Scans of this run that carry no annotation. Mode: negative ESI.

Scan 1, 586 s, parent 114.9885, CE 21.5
strong (>30%): 99.9244 68.9942
medium (5-30%): 97.9298 52.9039
weak (<5%): 101.1356

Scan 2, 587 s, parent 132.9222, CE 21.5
strong (>30%): 115.9193
medium (5-30%): 132.9221 100.9321
weak (<5%): 116.9193

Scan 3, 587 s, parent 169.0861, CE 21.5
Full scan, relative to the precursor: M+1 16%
strong (>30%): 125.0958 169.0864
medium (5-30%): 97.2646 119.8965 88.3117 98.6583 104.2926

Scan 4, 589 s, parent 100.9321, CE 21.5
strong (>30%): 100.9321
weak (<5%): 84.0543

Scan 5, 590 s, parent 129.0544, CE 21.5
strong (>30%): 70.7924
medium (5-30%): 129.0536 64.9443

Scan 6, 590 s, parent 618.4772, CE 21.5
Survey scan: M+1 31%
strong (>30%): 618.4775
weak (<5%): 129.1386 269.3077 149.0968 152.9266

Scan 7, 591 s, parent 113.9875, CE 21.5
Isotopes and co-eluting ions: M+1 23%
strong (>30%): 68.9942 69.9976
medium (5-30%): 113.9875 97.9298

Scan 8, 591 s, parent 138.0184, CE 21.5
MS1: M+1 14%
strong (>30%): 138.0184
medium (5-30%): 108.0203 130.8472

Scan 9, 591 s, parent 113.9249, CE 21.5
strong (>30%): 68.9942 113.9249 69.9976
medium (5-30%): 97.9297 59.0485
weak (<5%): 98.0200

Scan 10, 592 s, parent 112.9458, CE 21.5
strong (>30%): 68.9942

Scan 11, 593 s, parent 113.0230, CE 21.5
strong (>30%): 68.9942

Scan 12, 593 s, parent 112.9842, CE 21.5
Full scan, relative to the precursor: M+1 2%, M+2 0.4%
strong (>30%): 68.9942
medium (5-30%): 112.9842

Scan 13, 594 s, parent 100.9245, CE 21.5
strong (>30%): 100.9245
weak (<5%): 60.0927

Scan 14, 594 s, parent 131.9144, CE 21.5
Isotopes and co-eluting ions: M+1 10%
strong (>30%): 115.9193
medium (5-30%): 99.9244
weak (<5%): 100.9324

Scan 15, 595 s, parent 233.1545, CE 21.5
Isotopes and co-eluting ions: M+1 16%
strong (>30%): 233.1543
weak (<5%): 83.0490 188.9421 179.9185 104.0988 124.9537 58.0084 121.8320

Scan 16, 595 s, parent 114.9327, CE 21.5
strong (>30%): 114.9327 99.9242
medium (5-30%): 68.9942 97.9298
weak (<5%): 77.8997

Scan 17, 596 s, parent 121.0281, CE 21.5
strong (>30%): 121.0281
medium (5-30%): 70.9454 70.9496
weak (<5%): 54.0545

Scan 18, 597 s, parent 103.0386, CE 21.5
strong (>30%): 57.0331 100.9244 59.0486
medium (5-30%): 103.0384 70.9034

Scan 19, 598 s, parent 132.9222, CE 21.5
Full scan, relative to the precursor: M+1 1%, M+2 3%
strong (>30%): 115.9193
medium (5-30%): 132.9221 100.9320
weak (<5%): 116.9193

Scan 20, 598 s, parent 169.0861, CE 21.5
strong (>30%): 125.0961 169.0857
medium (5-30%): 65.9578 161.9898 159.9958 143.1547

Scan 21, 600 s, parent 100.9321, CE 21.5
strong (>30%): 100.9321 100.9245 99.9243
weak (<5%): 100.9660 101.0231

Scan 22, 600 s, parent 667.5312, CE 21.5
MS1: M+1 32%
strong (>30%): 667.5306 205.1589
weak (<5%): 287.0896 344.2203 630.6446 453.7834

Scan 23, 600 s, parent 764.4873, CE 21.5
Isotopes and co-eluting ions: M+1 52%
strong (>30%): 764.4874 279.2329 277.2173 68.9431
medium (5-30%): 68.9389
weak (<5%): 84.9452 471.1092 413.2085 484.2532 58.0692 56.9690 255.0278 120.8369 60.0226 113.9203

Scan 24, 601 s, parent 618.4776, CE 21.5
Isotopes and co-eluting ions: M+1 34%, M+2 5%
strong (>30%): 618.4772
medium (5-30%): 70.5896 68.7214 70.5853
weak (<5%): 68.7181 124.4106 149.7920 275.9547 86.6830 124.7387 363.0319 219.4779 223.3927 90.3382 115.2735 97.3015

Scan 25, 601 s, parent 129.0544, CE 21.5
strong (>30%): 70.7933 99.9244 85.0280
medium (5-30%): 101.0229 102.3800 55.8793

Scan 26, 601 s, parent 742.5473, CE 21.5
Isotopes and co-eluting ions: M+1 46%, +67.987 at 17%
strong (>30%): 742.5504
medium (5-30%): 113.0228 293.2126 552.5027
weak (<5%): 479.4083 340.3003 406.3140 91.8771 77.9583

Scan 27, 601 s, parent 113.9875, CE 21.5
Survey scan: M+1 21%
strong (>30%): 68.9942 69.9976
medium (5-30%): 113.9876 97.9299

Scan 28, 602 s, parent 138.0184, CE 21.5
strong (>30%): 68.9976 138.0184 68.9934
medium (5-30%): 108.0202
weak (<5%): 97.8747 50.0708

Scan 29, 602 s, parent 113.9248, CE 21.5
strong (>30%): 113.9249 68.9942 69.9976
medium (5-30%): 71.0480 97.9298

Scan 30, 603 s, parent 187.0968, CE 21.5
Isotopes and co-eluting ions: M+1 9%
strong (>30%): 187.0967 125.0958
medium (5-30%): 159.8931 143.8975 158.8922 113.9248 142.8973 99.9246
weak (<5%): 98.9375

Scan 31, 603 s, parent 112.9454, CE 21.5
strong (>30%): 68.9942

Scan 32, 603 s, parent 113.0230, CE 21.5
strong (>30%): 68.9942

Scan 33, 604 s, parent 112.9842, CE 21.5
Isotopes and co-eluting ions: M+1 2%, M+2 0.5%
strong (>30%): 68.9942
medium (5-30%): 112.9842

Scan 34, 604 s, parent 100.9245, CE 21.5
strong (>30%): 100.9321 100.9245 99.9243
weak (<5%): 100.9021

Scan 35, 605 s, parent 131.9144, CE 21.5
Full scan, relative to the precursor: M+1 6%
strong (>30%): 115.9193
medium (5-30%): 99.9244
weak (<5%): 100.9321

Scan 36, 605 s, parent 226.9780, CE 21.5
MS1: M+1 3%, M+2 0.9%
strong (>30%): 112.9842
medium (5-30%): 68.9942
weak (<5%): 70.2612 70.2568

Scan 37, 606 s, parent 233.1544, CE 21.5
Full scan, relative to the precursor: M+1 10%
strong (>30%): 233.1543
weak (<5%): 188.9419 136.1431 76.0910

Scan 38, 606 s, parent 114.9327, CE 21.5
strong (>30%): 114.9327 99.9243 68.9942
medium (5-30%): 97.9298
weak (<5%): 61.9563 88.9289 57.9576

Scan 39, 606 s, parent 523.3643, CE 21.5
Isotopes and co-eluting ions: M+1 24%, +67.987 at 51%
strong (>30%): 131.0499 203.9336 86.0126 235.8523 267.9178 157.9849 306.2683 270.9209 170.1649

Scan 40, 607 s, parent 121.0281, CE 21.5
strong (>30%): 121.0281
weak (<5%): 92.9378 51.9654 65.0347

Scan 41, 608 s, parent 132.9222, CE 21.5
strong (>30%): 115.9193
medium (5-30%): 132.9222 100.9321
weak (<5%): 116.9194

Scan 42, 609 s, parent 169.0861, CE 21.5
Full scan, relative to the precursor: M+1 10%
strong (>30%): 125.0959 70.0379 169.0859
medium (5-30%): 60.3258 122.7285 135.3884 80.4686 63.6444 109.8130 77.2130

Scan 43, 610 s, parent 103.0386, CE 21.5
strong (>30%): 57.0331 100.9243
medium (5-30%): 103.0387 59.0485 77.0357

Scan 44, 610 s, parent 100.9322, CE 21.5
strong (>30%): 100.9321
weak (<5%): 50.0441

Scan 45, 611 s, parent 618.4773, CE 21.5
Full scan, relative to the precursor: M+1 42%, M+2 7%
strong (>30%): 618.4776
weak (<5%): 245.7779 293.0963 71.0069

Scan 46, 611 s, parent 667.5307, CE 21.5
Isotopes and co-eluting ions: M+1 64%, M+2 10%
strong (>30%): 667.5314 205.1590
weak (<5%): 450.8849 630.5091 485.5157 581.9349 112.9837 125.8572

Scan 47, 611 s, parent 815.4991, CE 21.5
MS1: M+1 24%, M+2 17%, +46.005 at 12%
strong (>30%): 815.4987
weak (<5%): 758.1481 156.1729 553.7134

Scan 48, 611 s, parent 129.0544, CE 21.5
strong (>30%): 70.5862
medium (5-30%): 94.9438 99.9246 77.4471 85.0283 82.6578

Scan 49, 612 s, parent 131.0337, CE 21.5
strong (>30%): 68.9144 113.9249
medium (5-30%): 99.9246 68.9186 87.0436 131.0332
weak (<5%): 61.0257 85.0641 67.0300 94.8649

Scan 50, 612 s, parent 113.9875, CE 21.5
strong (>30%): 68.9942 69.9976
medium (5-30%): 113.9876 97.9301
weak (<5%): 59.0485 111.9710

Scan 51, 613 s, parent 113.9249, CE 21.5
strong (>30%): 113.9249 68.9942 69.9976
medium (5-30%): 71.0470 97.9299

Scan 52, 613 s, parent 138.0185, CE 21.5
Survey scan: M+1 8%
strong (>30%): 138.0184
medium (5-30%): 108.0201 130.0158
weak (<5%): 127.0806

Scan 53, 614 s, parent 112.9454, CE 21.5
strong (>30%): 68.9942

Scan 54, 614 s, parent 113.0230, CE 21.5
strong (>30%): 68.9942

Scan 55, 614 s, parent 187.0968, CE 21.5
strong (>30%): 187.0968 125.0959
medium (5-30%): 159.8927 158.8920 143.8976 113.9251 142.8976 99.9248 98.9379 74.9227
weak (<5%): 154.8602 106.0272

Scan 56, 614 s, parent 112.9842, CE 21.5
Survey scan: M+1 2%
strong (>30%): 68.9942
medium (5-30%): 112.9842

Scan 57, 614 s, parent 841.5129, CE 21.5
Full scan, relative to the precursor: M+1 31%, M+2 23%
strong (>30%): 841.5143 68.9659
medium (5-30%): 68.9701 781.5259
weak (<5%): 279.2350 212.8792 305.2477 129.8300 202.9798

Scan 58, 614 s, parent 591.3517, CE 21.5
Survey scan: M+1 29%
strong (>30%): 112.9842
medium (5-30%): 68.9944 360.0213 181.8792 392.9215 59.0163

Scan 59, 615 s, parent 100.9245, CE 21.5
strong (>30%): 100.9245
weak (<5%): 55.0516 65.0369 62.9678

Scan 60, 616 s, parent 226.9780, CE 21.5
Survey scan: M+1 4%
strong (>30%): 112.9842
medium (5-30%): 68.9942
weak (<5%): 219.2613

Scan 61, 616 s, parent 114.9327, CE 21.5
strong (>30%): 114.9327 99.9243 68.9942
medium (5-30%): 97.9298
weak (<5%): 55.0854 102.0634 88.9442

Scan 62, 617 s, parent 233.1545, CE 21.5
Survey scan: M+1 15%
strong (>30%): 233.1543
weak (<5%): 188.9414 200.9000 84.0033 57.0273 165.1078

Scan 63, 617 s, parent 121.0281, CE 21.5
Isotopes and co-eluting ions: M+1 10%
strong (>30%): 121.0282
weak (<5%): 64.0653 83.0426 86.9282

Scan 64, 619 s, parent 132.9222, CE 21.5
strong (>30%): 115.9193
medium (5-30%): 132.9222 70.0293
weak (<5%): 100.9319 116.9194 70.0335

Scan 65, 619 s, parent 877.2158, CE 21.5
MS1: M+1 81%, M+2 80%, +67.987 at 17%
strong (>30%): 165.0399 91.0206 223.0279 239.0592
medium (5-30%): 297.0465 313.0772 615.1930 599.9005 168.0992 304.0173

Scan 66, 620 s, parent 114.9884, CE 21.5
strong (>30%): 99.9243 68.9943
medium (5-30%): 114.9884 97.9297

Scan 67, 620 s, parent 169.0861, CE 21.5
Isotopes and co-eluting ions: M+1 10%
strong (>30%): 125.0958 169.0863
medium (5-30%): 71.0487 146.0303 80.1022 92.9455

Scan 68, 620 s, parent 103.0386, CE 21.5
strong (>30%): 57.0331
medium (5-30%): 103.0386 59.0486 100.9245

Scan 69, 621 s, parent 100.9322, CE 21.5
strong (>30%): 100.9321
weak (<5%): 81.0080 74.0132

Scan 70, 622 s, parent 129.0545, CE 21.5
strong (>30%): 85.0282 129.0546 51.9747

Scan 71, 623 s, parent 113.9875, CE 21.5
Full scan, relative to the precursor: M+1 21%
strong (>30%): 68.9942 69.9975
medium (5-30%): 113.9875 97.9299
weak (<5%): 86.9321 86.8814 106.9004

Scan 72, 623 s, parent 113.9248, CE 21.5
strong (>30%): 68.9942 69.9976 113.9247
medium (5-30%): 71.0482 97.9301
weak (<5%): 65.0598

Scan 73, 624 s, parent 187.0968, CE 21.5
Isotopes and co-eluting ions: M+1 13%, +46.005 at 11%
strong (>30%): 187.0969 125.0959
medium (5-30%): 159.8929 142.8971 158.8923 143.8978

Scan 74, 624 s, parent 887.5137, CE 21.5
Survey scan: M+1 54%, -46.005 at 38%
strong (>30%): 112.9842
medium (5-30%): 68.9942
weak (<5%): 70.8903 70.8945

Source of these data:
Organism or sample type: Solanum lycopersicum
MS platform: Thermo Q Exactive Plus Orbitrap
Sample: method: C30 reversed phase, negative mode; extract: isopropanol/chloroform/methanol lipid extraction; strain: Moneymaker; treatment: hypoxia (48 h waterlogging); material: roots; chromatography: Reversed phase; Thermo Accucore C30 (150 x 2.1mm,2.6um)
Dataset: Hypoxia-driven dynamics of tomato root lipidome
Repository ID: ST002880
